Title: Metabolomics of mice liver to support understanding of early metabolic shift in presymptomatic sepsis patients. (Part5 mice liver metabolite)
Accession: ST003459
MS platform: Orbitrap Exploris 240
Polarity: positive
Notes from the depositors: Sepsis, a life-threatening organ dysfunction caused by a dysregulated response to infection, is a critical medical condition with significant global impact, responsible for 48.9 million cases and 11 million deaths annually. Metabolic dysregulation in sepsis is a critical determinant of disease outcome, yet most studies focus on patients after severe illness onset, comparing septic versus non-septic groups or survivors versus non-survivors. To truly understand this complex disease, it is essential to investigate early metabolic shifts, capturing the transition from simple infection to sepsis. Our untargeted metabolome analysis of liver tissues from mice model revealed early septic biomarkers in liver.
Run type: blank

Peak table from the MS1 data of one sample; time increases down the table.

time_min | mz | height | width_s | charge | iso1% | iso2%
1.01 | 92.996 | 2.2e4 | 65 | - | - | -
1.01 | 138.967 | 2.0e4 | 3 | - | - | -
1.04 | 135.969 | 4.3e5 | 25 | - | - | -
1.04 | 306.895 | 2.3e4 | 30 | - | - | -
1.05 | 336.803 | 4.4e4 | 67 | - | - | -
1.06 | 163.112 | 2.0e4 | 77 | - | - | -
1.08 | 189.073 | 5.7e4 | 3 | - | - | -
1.08 | 115.037 | 5.5e4 | 3 | - | - | -
1.08 | 314.850 | 5.1e4 | 3 | - | - | -
1.08 | 386.780 | 2.2e4 | 4 | - | - | -
1.11 | 144.997 | 4.9e4 | 12 | - | - | -
1.11 | 271.871 | 3.4e4 | 4 | - | - | -
1.11 | 253.860 | 2.7e4 | 5 | - | - | -
1.11 | 354.769 | 2.4e4 | 4 | - | - | -
1.11 | 90.964 | 2.1e4 | 53 | - | - | -
1.12 | 431.818 | 6.4e4 | 7 | - | - | -
1.12 | 144.013 | 3.0e4 | 13 | - | - | -
1.14 | 87.968 | 5.6e4 | 67 | - | - | -
1.14 | 467.802 | 5.0e4 | 16 | - | - | -
1.14 | 488.822 | 3.4e4 | 16 | - | - | -
1.14 | 271.897 | 2.3e4 | 16 | - | - | -
1.15 | 485.811 | 4.8e4 | 16 | - | - | -
1.17 | 463.827 | 4.7e4 | 16 | - | - | -
1.17 | 398.805 | 3.1e4 | 16 | - | - | -
1.17 | 479.853 | 2.5e4 | 16 | - | - | -
1.19 | 176.972 | 2.3e5 | 243 | - | - | -
1.19 | 136.953 | 8.4e4 | 40 | - | - | -
1.19 | 180.967 | 3.7e4 | 16 | - | - | -
1.19 | 389.808 | 2.6e4 | 18 | - | - | -
1.20 | 131.975 | 1.9e4 | 58 | - | - | -
1.21 | 135.081 | 1.8e5 | 2 | - | - | -
1.21 | 107.086 | 6.5e4 | 5 | - | - | -
1.21 | 253.017 | 6.1e4 | 3 | - | - | -
1.21 | 152.085 | 5.2e4 | 2 | - | - | -
1.21 | 106.086 | 3.9e4 | 5 | - | - | -
1.22 | 130.982 | 2.1e4 | 13 | - | - | -
1.24 | 69.045 | 4.6e5 | 10 | - | - | -
1.25 | 184.064 | 1.0e5 | 2 | - | - | -
1.25 | 505.831 | 5.1e4 | 16 | 1 | 25 | 20
1.25 | 158.977 | 2.5e4 | 15 | - | - | -
1.25 | 465.807 | 2.0e4 | 16 | - | - | -
1.26 | 252.144 | 3.8e4 | 20 | - | - | -
1.26 | 258.251 | 1.9e4 | 63 | - | - | -
1.28 | 281.876 | 2.8e4 | 16 | - | - | -
1.28 | 150.112 | 2.4e4 | 7 | - | - | -
1.28 | 272.881 | 2.0e4 | 15 | - | - | -
1.29 | 314.314 | 2.9e4 | 70 | - | - | -
1.29 | 401.801 | 1.9e4 | 16 | - | - | -
1.32 | 478.840 | 2.4e4 | 16 | - | - | -
1.32 | 164.128 | 2.3e4 | 4 | - | - | -
1.34 | 164.948 | 6.1e4 | 53 | - | - | -
1.34 | 107.974 | 5.2e4 | 43 | - | - | -
1.34 | 181.951 | 4.3e4 | 15 | - | - | -
1.34 | 152.972 | 2.5e4 | 16 | - | - | -
1.35 | 90.948 | 9.3e4 | 71 | - | - | -
1.37 | 118.943 | 2.3e5 | 29 | - | - | -
1.37 | 400.801 | 1.3e5 | 57 | - | - | -
1.37 | 72.937 | 9.7e4 | 56 | - | - | -
1.37 | 146.937 | 7.8e4 | 25 | - | - | -
1.37 | 175.988 | 7.7e4 | 34 | - | - | -
1.38 | 341.331 | 4.7e5 | 2 | - | - | -
1.38 | 73.969 | 4.7e5 | 8 | - | - | -
1.38 | 85.028 | 3.2e5 | 3 | - | - | -
1.38 | 158.962 | 1.6e5 | 4 | - | - | -
1.38 | 193.151 | 1.5e5 | 3 | - | - | -
1.38 | 281.899 | 1.3e5 | 174 | - | - | -
1.38 | 68.129 | 1.2e5 | 3 | - | - | -
1.38 | 66.116 | 1.1e5 | 3 | - | - | -
1.38 | 159.946 | 1.1e5 | 5 | - | - | -
1.38 | 66.115 | 1.1e5 | 3 | - | - | -
1.38 | 252.897 | 1.0e5 | 29 | - | - | -
1.38 | 74.953 | 8.3e4 | 5 | - | - | -
1.38 | 116.962 | 6.7e4 | 8 | - | - | -
1.38 | 464.826 | 6.6e4 | 21 | - | - | -
1.39 | 68.130 | 1.9e5 | 3 | - | - | -
1.39 | 134.961 | 1.8e5 | 26 | - | - | -
1.39 | 118.959 | 7.4e4 | 9 | - | - | -
1.39 | 460.780 | 5.0e4 | 7 | - | - | -
1.39 | 125.071 | 5.0e4 | 5 | - | - | -
1.41 | 104.107 | 1.5e5 | 5 | - | - | -
1.41 | 418.811 | 7.7e4 | 54 | - | - | -
1.44 | 200.201 | 2.0e4 | 14 | - | - | -
1.47 | 252.144 | 8.9e4 | 4 | - | - | -
1.50 | 178.956 | 2.6e4 | 10 | - | - | -
1.51 | 152.972 | 2.2e4 | 9 | - | - | -
1.53 | 134.985 | 2.3e4 | 25 | - | - | -
1.54 | 252.144 | 2.6e5 | 4 | - | - | -
1.54 | 177.956 | 2.2e5 | 14 | - | - | -
1.54 | 480.836 | 1.5e5 | 4 | - | - | -
1.54 | 79.956 | 1.3e5 | 154 | - | - | -
1.54 | 112.050 | 8.3e4 | 3 | - | - | -
1.54 | 164.948 | 7.5e4 | 184 | - | - | -
1.54 | 481.818 | 6.1e4 | 4 | - | - | -
1.54 | 180.967 | 4.5e4 | 8 | - | - | -
1.54 | 294.884 | 4.0e4 | 27 | - | - | -
1.54 | 281.876 | 3.6e4 | 10 | - | - | -
1.54 | 389.808 | 3.5e4 | 10 | - | - | -
1.54 | 309.870 | 3.4e4 | 9 | - | - | -
1.54 | 280.905 | 3.2e4 | 12 | - | - | -
1.54 | 177.972 | 2.8e4 | 28 | - | - | -
